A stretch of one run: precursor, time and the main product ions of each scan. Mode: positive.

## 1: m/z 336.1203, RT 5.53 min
```
336.121	100
99.079	1
158.105	1
308.089	1
117.092	1
87.048	1
297.042	1
159.115	1
167.137	1
261.059	1
267.124	1
162.097	1
189.130	1
307.140	1
267.925	1
311.091	1
175.149	1
199.150	1
265.048	1
276.897	1
271.088	1
283.156	1
151.095	1
301.138	1
320.287	1
308.119	1
```

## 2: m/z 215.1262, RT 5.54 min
```
215.125	100
115.076	8
146.993	8
183.103	8
190.985	7
80.951	7
197.037	5
158.150	5
197.105	5
196.168	5
```

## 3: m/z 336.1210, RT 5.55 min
```
336.120	100
276.104	2
101.064	2
217.085	2
157.125	2
207.095	2
248.134	2
252.175	1
127.074	1
257.071	1
313.035	1
199.087	1
263.132	1
291.220	1
308.088	1
265.899	1
273.184	1
203.054	1
321.196	1
334.204	1
221.140	1
208.113	1
293.918	1
151.094	1
149.059	1
203.124	1
234.931	1
152.029	1
297.056	1
```

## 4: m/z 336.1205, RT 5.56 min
```
336.122	100
308.085	5
291.225	2
157.121	1
163.032	1
199.112	1
209.072	1
277.093	1
129.091	1
103.069	1
149.062	1
223.115	1
298.277	1
101.059	1
203.125	1
203.144	1
163.004	1
274.094	1
255.907	1
151.092	1
291.122	1
318.066	1
181.077	1
131.105	1
204.988	1
281.093	1
277.180	1
261.134	1
234.930	1
334.415	1
309.082	1
239.181	1
```

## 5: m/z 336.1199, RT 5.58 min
```
336.121	100
157.125	2
183.211	2
175.141	2
308.088	2
188.971	2
149.086	2
334.172	2
194.934	1
105.032	1
192.896	1
319.275	1
216.120	1
149.061	1
277.088	1
203.113	1
317.069	1
103.075	1
223.127	1
99.080	1
223.090	1
303.025	1
319.146	1
249.106	1
333.717	1
181.966	1
```

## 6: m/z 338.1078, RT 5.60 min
```
338.109	100
336.121	70
131.069	3
319.287	2
205.008	2
319.221	2
```

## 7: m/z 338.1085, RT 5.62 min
```
338.107	100
336.122	52
336.224	8
101.057	5
133.085	4
145.093	4
268.171	4
125.097	3
277.117	3
159.119	3
260.092	3
245.223	3
285.109	3
226.078	3
281.137	3
303.237	3
171.077	3
303.110	3
320.150	3
```

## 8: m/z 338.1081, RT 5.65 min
```
338.108	100
336.117	66
279.078	4
221.074	4
234.935	4
277.145	4
336.261	4
157.031	4
336.284	4
157.122	4
303.027	4
158.131	4
181.091	4
177.126	4
279.172	4
319.198	4
221.033	4
223.093	3
329.064	3
175.133	3
303.058	3
319.090	3
82.945	3
261.134	3
206.982	3
251.146	3
241.044	3
263.090	3
```

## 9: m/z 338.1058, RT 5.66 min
```
338.106	100
336.122	87
319.291	7
195.067	6
198.942	6
157.125	6
80.950	6
217.041	5
269.142	5
117.091	5
311.199	5
268.883	5
336.180	5
292.225	5
320.224	5
135.041	5
321.293	5
295.054	4
336.067	4
121.060	4
249.075	4
321.035	4
336.332	4
207.098	4
281.139	4
319.203	4
```

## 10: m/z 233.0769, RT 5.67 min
```
233.077	100
197.164	8
125.101	7
111.113	7
217.107	7
168.999	6
137.097	6
179.114	6
139.082	6
159.115	5
101.058	4
188.099	4
```

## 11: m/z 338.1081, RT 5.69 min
```
338.107	100
336.121	54
116.121	5
157.121	5
224.047	5
253.048	4
303.194	4
267.112	4
323.231	3
292.224	3
197.079	3
319.297	3
203.100	3
131.072	3
151.108	3
139.037	3
158.123	3
213.217	3
154.093	3
264.716	3
319.210	3
336.234	2
217.107	2
277.103	2
315.893	2
323.058	2
241.099	2
```

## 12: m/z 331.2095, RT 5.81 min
```
331.210	100
149.060	84
329.194	8
150.061	5
225.044	4
95.089	4
314.189	3
105.045	3
89.057	3
111.082	2
183.066	2
215.177	2
257.120	2
177.086	2
315.225	2
273.145	2
194.977	2
127.111	2
295.188	2
183.112	2
204.038	2
235.081	2
```

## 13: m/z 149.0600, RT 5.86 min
```
149.060	100
87.042	12
107.046	9
106.080	6
74.886	4
```

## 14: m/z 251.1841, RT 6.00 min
```
101.059	100
117.089	88
230.073	54
93.090	48
170.930	45
109.103	44
111.115	42
175.129	41
192.926	41
176.140	39
181.089	38
169.118	31
211.007	30
217.085	29
235.171	27
181.051	27
235.143	25
212.009	24
232.100	24
213.009	23
157.095	23
217.160	22
151.110	21
172.123	20
210.958	14
215.848	13
220.277	13
200.004	12
```

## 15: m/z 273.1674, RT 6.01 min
```
273.169	100
181.100	3
222.167	2
203.137	2
216.162	2
257.099	2
161.095	2
191.022	2
247.075	2
123.116	2
201.167	2
202.011	2
107.997	2
231.984	2
119.085	2
90.051	2
271.147	2
157.085	2
226.169	2
256.135	2
139.073	2
129.093	2
203.055	1
228.143	1
237.224	1
195.127	1
163.153	1
233.061	1
255.230	1
257.287	1
```

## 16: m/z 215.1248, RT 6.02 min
```
215.125	100
192.084	9
93.068	7
167.953	7
80.948	6
197.189	6
198.191	6
213.111	5
129.126	3
143.005	3
```

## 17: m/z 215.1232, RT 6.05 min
```
215.126	100
196.972	11
123.082	10
197.118	9
148.982	8
139.111	7
180.074	7
193.050	7
```

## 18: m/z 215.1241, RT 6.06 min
```
215.125	100
197.116	8
85.064	7
160.994	6
173.019	6
207.051	6
157.080	5
172.982	5
196.098	5
156.988	4
198.051	4
181.126	3
212.839	3
100.047	3
157.907	2
```

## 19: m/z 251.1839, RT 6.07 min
```
117.091	100
101.061	83
135.119	76
99.078	72
95.050	69
118.093	59
188.000	54
227.969	54
123.052	46
235.089	34
```

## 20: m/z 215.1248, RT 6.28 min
```
215.124	100
181.087	11
157.059	4
90.978	4
181.116	3
149.016	2
```

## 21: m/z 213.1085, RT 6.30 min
```
213.110	100
150.062	11
193.162	8
158.022	8
190.969	5
197.110	5
```

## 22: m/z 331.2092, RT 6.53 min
```
331.209	100
149.060	52
329.192	13
101.062	5
150.067	5
329.230	4
105.035	4
240.268	4
91.072	3
149.100	3
82.952	3
206.908	2
215.063	2
111.116	2
182.088	2
221.064	2
265.144	2
143.144	2
252.274	2
241.277	2
213.046	2
211.038	2
233.072	2
279.166	2
313.284	2
263.115	2
290.996	1
247.956	1
249.040	1
260.078	1
275.213	1
135.063	1
```

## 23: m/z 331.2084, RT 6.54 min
```
331.209	100
149.059	66
329.191	10
240.271	6
223.087	2
290.137	2
329.226	2
121.069	2
295.074	2
268.145	2
153.125	2
279.239	2
197.151	2
249.097	2
191.178	2
157.083	2
312.990	2
271.096	2
295.191	2
117.071	2
277.099	2
109.097	2
294.204	2
297.127	2
308.156	2
315.121	2
329.263	2
97.064	2
175.143	2
150.061	2
196.997	2
211.177	2
329.130	2
244.126	1
313.895	1
315.194	1
```

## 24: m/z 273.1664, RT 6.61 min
```
273.167	100
271.150	3
255.229	3
215.121	3
215.067	2
153.091	2
193.070	2
188.143	2
82.944	2
255.179	2
239.102	2
254.994	2
257.137	2
220.109	2
189.018	1
219.203	1
256.053	1
178.817	1
```

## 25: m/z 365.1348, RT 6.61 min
```
365.134	100
349.259	29
265.212	7
283.145	7
117.092	7
252.048	6
306.928	6
237.030	6
363.209	6
347.277	5
157.121	5
181.054	5
305.135	5
363.302	5
243.102	5
189.053	4
363.176	4
303.220	4
283.271	4
247.067	4
282.888	4
289.157	4
317.045	4
295.242	4
347.181	4
350.257	4
158.964	4
279.863	3
286.944	3
340.035	3
215.158	3
302.191	3
225.156	2
307.189	2
301.673	2
361.923	2
```

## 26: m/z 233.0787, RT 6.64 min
```
233.077	100
147.959	8
101.093	8
99.078	8
175.037	7
101.060	7
105.038	7
145.049	7
123.079	7
169.122	6
231.117	6
188.150	6
167.109	4
157.080	4
170.960	3
```

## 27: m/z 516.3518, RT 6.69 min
```
516.349	100
373.186	41
165.091	25
499.344	17
147.065	14
241.143	13
374.194	12
103.040	12
500.338	11
309.170	11
133.084	10
189.126	8
291.227	8
201.078	8
253.147	8
375.191	7
501.327	7
227.123	7
121.065	6
209.111	6
179.113	6
215.129	6
434.189	6
247.212	6
174.124	6
294.140	6
387.221	6
391.896	6
400.051	6
177.118	5
193.109	5
248.138	5
284.007	5
297.926	5
207.093	5
281.839	5
```

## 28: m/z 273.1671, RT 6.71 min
```
273.167	100
255.237	5
90.976	3
271.148	3
255.157	3
216.108	3
129.129	2
237.221	2
232.041	2
143.073	2
194.058	2
111.044	2
193.161	2
189.050	2
195.094	2
158.105	2
219.273	2
176.989	1
187.033	1
219.139	1
219.208	1
210.905	1
240.093	1
234.022	1
257.043	1
247.046	1
```

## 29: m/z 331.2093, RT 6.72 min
```
331.210	100
149.058	30
105.035	12
329.201	9
235.091	3
150.060	3
217.129	3
149.101	3
329.155	3
299.256	3
135.008	3
329.263	3
271.061	2
228.115	2
138.059	2
295.190	2
329.013	2
247.099	2
245.081	2
254.993	2
329.396	2
151.068	2
313.286	1
245.132	1
271.894	1
275.077	1
172.976	1
214.761	1
263.044	1
```

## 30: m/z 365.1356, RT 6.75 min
```
365.134	100
157.123	13
175.137	7
226.955	6
215.172	6
271.087	5
329.264	5
129.050	5
363.206	5
328.272	5
213.130	5
262.188	5
344.066	5
304.183	4
278.934	4
197.008	4
168.041	3
349.306	3
322.889	3
363.244	3
349.265	3
165.932	3
349.237	3
196.860	3
308.170	3
223.090	2
```

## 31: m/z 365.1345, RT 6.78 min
```
365.136	100
140.071	7
349.253	7
363.183	6
231.181	6
117.094	6
227.052	5
191.070	5
260.069	4
261.908	4
223.090	4
272.027	4
174.888	4
215.167	4
122.032	4
157.119	3
175.029	3
274.131	3
226.952	3
243.094	3
226.982	3
241.031	3
158.149	3
347.277	3
305.173	3
221.042	3
363.217	3
165.927	3
321.924	2
283.144	2
293.131	2
363.310	2
363.285	2
95.084	2
189.999	2
318.957	2
```

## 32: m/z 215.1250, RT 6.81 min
```
215.127	100
197.005	8
183.078	7
80.951	7
121.103	6
199.167	5
174.970	5
197.113	4
```

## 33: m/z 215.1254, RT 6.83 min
```
215.126	100
125.136	8
172.974	7
199.166	6
181.123	6
107.120	6
141.115	6
199.132	5
197.072	5
98.061	4
193.000	4
159.085	3
```

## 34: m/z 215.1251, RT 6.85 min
```
215.128	100
173.072	4
127.073	4
209.032	3
```

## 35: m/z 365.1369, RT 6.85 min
```
365.136	100
349.260	11
99.080	4
191.069	4
246.980	4
363.181	4
197.080	4
347.231	4
157.119	4
107.965	4
118.092	4
200.997	4
137.095	4
247.100	4
173.148	4
215.158	3
259.056	3
363.223	3
152.981	3
249.895	3
346.022	3
303.982	3
350.259	3
347.180	3
347.308	3
346.172	2
216.171	2
305.939	2
251.278	2
306.192	2
349.020	1
278.899	1
```

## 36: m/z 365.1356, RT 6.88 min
```
365.135	100
157.124	12
233.173	8
273.119	7
363.182	6
191.031	6
175.132	5
227.953	5
90.973	5
179.115	4
363.229	4
305.167	4
161.019	4
243.101	4
262.995	4
117.087	3
291.217	3
273.050	3
349.254	3
231.156	3
329.287	3
158.968	3
208.850	3
351.233	3
304.993	2
347.319	2
361.666	2
```

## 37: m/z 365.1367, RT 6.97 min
```
365.139	100
349.258	11
157.126	7
363.373	6
181.085	6
349.284	6
363.175	5
115.077	5
175.131	5
164.149	4
171.096	4
99.082	4
279.033	4
363.313	4
243.095	4
124.935	3
82.946	3
227.954	3
115.115	3
213.155	3
303.035	3
347.166	3
263.236	3
329.165	3
193.141	3
219.096	3
197.074	3
320.190	2
305.175	2
363.239	2
305.092	2
293.135	2
247.096	2
322.315	2
195.096	2
```

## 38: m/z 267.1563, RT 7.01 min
```
267.156	100
251.187	12
249.148	10
191.193	8
217.247	8
249.197	6
209.123	6
101.098	5
248.013	5
193.139	5
125.142	5
250.159	5
99.045	5
250.209	5
185.122	5
230.119	5
123.080	4
248.131	4
194.116	4
223.130	4
115.078	4
203.156	3
127.078	3
139.035	3
231.170	3
```

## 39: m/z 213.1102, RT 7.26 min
```
213.112	100
147.004	18
167.103	15
174.090	14
153.935	13
167.151	12
82.026	11
196.122	7
```

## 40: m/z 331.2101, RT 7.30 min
```
331.208	100
149.061	37
329.190	12
150.067	7
313.286	6
329.231	4
205.079	4
249.235	4
117.076	4
177.128	3
314.307	2
261.915	2
293.178	2
193.125	2
315.217	2
328.987	2
329.132	2
262.920	2
316.226	2
272.249	2
119.075	2
195.121	2
229.077	2
273.164	2
195.095	2
312.297	2
158.103	1
295.182	1
232.026	1
279.056	1
143.082	1
127.088	1
149.809	1
238.093	1
313.246	1
318.036	1
```

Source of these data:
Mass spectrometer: maXis
Preparation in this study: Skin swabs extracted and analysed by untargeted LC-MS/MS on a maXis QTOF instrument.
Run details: run type: pooled QC
Study: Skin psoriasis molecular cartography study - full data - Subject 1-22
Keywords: Skin, Psoriasis
